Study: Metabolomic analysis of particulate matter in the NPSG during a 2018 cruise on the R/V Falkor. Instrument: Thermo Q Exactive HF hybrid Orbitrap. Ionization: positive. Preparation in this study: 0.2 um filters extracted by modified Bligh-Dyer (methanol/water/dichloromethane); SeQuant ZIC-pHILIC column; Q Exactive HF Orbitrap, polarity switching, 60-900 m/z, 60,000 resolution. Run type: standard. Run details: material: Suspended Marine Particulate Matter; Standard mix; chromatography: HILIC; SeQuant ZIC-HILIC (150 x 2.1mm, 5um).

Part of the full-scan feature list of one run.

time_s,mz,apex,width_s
5,90.056,1.2e5,11
5,124.038,1.1e5,4
6,151.098,1.2e5,3
6,142.123,1.2e5,17
6,108.056,1.1e5,5
6,136.076,1.0e5,23
6,126.055,9.4e4,6
6,142.086,9.4e4,24
6,82.066,8.9e4,3
6,140.034,8.7e4,3
6,112.040,7.5e4,6
6,128.107,6.7e4,21
6,193.159,6.2e4,4
7,126.091,6.4e4,15
7,198.113,6.0e4,5
7,419.315,5.3e4,7
9,234.077,9.5e4,56
9,188.092,4.9e4,9
9,283.116,4.8e4,12
10,284.295,1.1e5,125
10,173.117,7.3e4,100
12,157.122,5.5e4,83
13,286.165,4.9e4,17
14,290.196,1.2e5,118
14,119.069,1.0e5,104
14,234.185,8.3e4,20
14,193.086,5.4e4,23
14,404.264,5.3e4,30
14,222.966,5.2e4,16
14,221.153,5.1e4,12
14,376.196,4.4e4,6
14,126.078,4.1e4,7
15,332.207,1.1e5,256
15,348.238,7.0e4,42
15,450.270,5.9e4,89
15,329.196,5.4e4,24
15,125.091,5.0e4,13
16,165.127,8.5e4,417
16,214.144,5.1e4,8
17,265.143,5.0e4,14
17,218.103,5.1e4,31
18,408.259,8.6e4,79
18,390.212,6.8e4,91
18,434.275,5.4e4,14
18,140.079,5.2e4,24
18,183.161,5.1e4,15
18,281.174,4.4e4,7
19,346.222,1.0e5,133
19,334.222,9.9e4,212
19,378.249,7.1e4,83
19,159.117,6.7e4,99
19,354.212,5.4e4,18
19,404.228,5.1e4,12
19,244.118,4.8e4,22
19,322.222,4.6e4,7
19,343.175,4.4e4,9
20,318.228,6.0e4,28
22,360.238,7.1e4,66
22,422.275,6.7e4,32
22,165.071,6.2e4,15
22,366.249,6.1e4,31
22,434.239,5.7e4,47
22,163.133,5.7e4,24
22,243.207,5.6e4,43
22,97.040,5.0e4,13
23,338.181,4.7e4,10
24,164.107,7.6e4,93
24,157.170,6.3e4,100
24,138.099,5.5e4,12
24,236.149,5.4e4,48
25,422.239,6.6e4,91
25,390.249,6.6e4,87
25,281.138,5.2e4,54
25,335.190,5.1e4,9
25,226.107,4.9e4,9
25,105.066,4.8e4,7
25,137.071,4.2e4,7
26,136.112,1.2e5,398
26,448.254,5.1e4,18
26,259.154,4.9e4,6
27,227.092,6.0e4,92
27,214.144,5.9e4,22
30,299.185,6.2e4,40
30,346.186,5.6e4,54
30,101.079,5.3e4,34
30,220.154,4.7e4,25
30,197.081,4.3e4,6
30,350.181,9.5e4,88
30,179.143,8.6e4,130
30,154.123,6.3e4,97
30,135.102,6.2e4,32
30,290.269,6.1e4,81
30,243.159,5.9e4,47
30,153.102,5.6e4,70
30,271.190,4.8e4,27
30,286.165,4.6e4,18
31,213.160,5.5e4,14
31,392.265,4.8e4,21
31,125.091,4.2e4,15
32,251.128,8.9e4,99
